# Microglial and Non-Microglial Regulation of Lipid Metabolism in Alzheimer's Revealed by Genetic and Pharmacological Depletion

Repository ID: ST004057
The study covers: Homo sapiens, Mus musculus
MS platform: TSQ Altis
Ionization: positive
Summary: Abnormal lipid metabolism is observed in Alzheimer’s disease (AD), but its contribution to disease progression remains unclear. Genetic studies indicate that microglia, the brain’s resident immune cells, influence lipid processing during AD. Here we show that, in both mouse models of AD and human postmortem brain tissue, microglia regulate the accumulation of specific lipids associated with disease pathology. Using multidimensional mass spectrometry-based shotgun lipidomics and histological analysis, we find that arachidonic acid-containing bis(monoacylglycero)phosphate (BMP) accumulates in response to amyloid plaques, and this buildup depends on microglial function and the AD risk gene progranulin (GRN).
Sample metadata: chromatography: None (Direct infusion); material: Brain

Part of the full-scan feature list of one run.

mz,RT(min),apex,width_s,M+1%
900.4,6.30,3.0e5,56,-
879.2,6.30,2.6e5,7,-
881.8,6.30,2.5e5,8,-
957.0,6.30,2.4e5,7,-
600.9,6.31,3.3e5,28,-
618.8,6.31,3.3e5,75,-
855.2,6.31,2.8e5,6,-
924.4,6.31,2.7e5,39,-
971.8,6.31,2.6e5,38,-
899.2,6.31,2.6e5,14,-
907.0,6.31,1.9e5,6,-
921.4,6.33,3.7e5,30,-
661.5,6.33,3.2e5,10,-
909.2,6.33,3.0e5,3,-
951.8,6.33,2.7e5,11,-
967.1,6.33,2.6e5,13,-
684.7,6.33,2.3e5,7,-
969.2,6.33,2.1e5,10,-
685.7,6.34,3.4e5,55,-
892.6,6.34,3.4e5,52,-
905.1,6.34,2.8e5,8,-
923.1,6.34,2.3e5,18,-
959.3,6.34,2.2e5,14,-
836.9,6.34,2.1e5,8,-
976.2,6.35,3.1e5,26,88
657.9,6.35,3.1e5,36,-
988.5,6.35,3.0e5,24,-
872.0,6.35,3.0e5,9,-
997.0,6.35,2.2e5,10,-
940.1,6.37,3.1e5,12,-
926.3,6.37,3.0e5,19,-
633.0,6.37,2.9e5,6,-
829.9,6.37,2.1e5,6,-
824.1,6.38,3.3e5,4,-
637.7,6.38,3.2e5,13,-
889.2,6.38,3.1e5,10,-
953.1,6.38,3.1e5,16,79
898.6,6.38,3.0e5,29,-
659.7,6.38,3.0e5,13,-
956.1,6.38,2.7e5,30,-
920.0,6.38,2.6e5,3,-
918.9,6.38,2.6e5,6,-
903.9,6.38,2.5e5,8,-
941.6,6.38,2.5e5,22,-
962.9,6.38,2.4e5,11,-
960.3,6.39,3.7e5,12,-
729.3,6.39,3.4e5,9,-
906.5,6.39,3.3e5,22,-
622.0,6.39,3.1e5,9,-
994.4,6.39,2.8e5,67,-
900.7,6.39,2.6e5,10,-
878.2,6.39,2.2e5,6,-
866.9,6.41,2.9e5,7,-
629.3,6.41,2.9e5,6,-
665.5,6.41,2.9e5,23,-
973.7,6.41,2.5e5,29,-
922.0,6.41,2.3e5,6,-
853.1,6.42,3.4e5,17,-
616.9,6.42,3.4e5,29,-
638.5,6.42,3.3e5,8,-
658.1,6.42,2.9e5,8,-
886.9,6.42,2.8e5,10,-
708.0,6.42,2.7e5,12,-
913.4,6.42,2.5e5,5,-
899.9,6.42,2.2e5,19,-
639.3,6.43,3.6e5,12,-
917.5,6.43,3.4e5,31,89
986.3,6.43,3.1e5,30,85
785.9,6.43,3.1e5,9,-
689.8,6.43,2.7e5,11,-
906.9,6.43,2.6e5,6,-
992.0,6.43,2.3e5,8,-
731.7,6.45,3.6e5,6,-
883.7,6.45,3.3e5,31,-
979.8,6.45,3.3e5,20,-
949.7,6.45,2.6e5,34,-
953.9,6.45,2.2e5,10,-
987.2,6.45,1.9e5,6,-
659.3,6.46,3.6e5,8,-
940.6,6.46,3.5e5,21,-
677.5,6.46,3.1e5,21,-
643.5,6.46,3.1e5,10,-
715.9,6.46,3.0e5,7,-
648.5,6.46,2.9e5,30,-
865.0,6.46,2.8e5,11,-
982.4,6.46,2.7e5,26,-
863.1,6.46,2.1e5,5,-
747.7,6.47,3.7e5,14,-
698.8,6.47,3.6e5,10,-
914.2,6.47,3.3e5,25,-
730.1,6.47,3.2e5,9,-
657.8,6.47,3.2e5,8,-
961.1,6.47,2.7e5,28,-
627.8,6.47,2.6e5,6,-
617.5,6.49,3.4e5,23,-
731.9,6.49,3.3e5,6,-
665.1,6.49,3.1e5,13,-
647.0,6.49,2.9e5,6,-
951.4,6.49,2.9e5,26,-
719.4,6.49,2.8e5,18,-
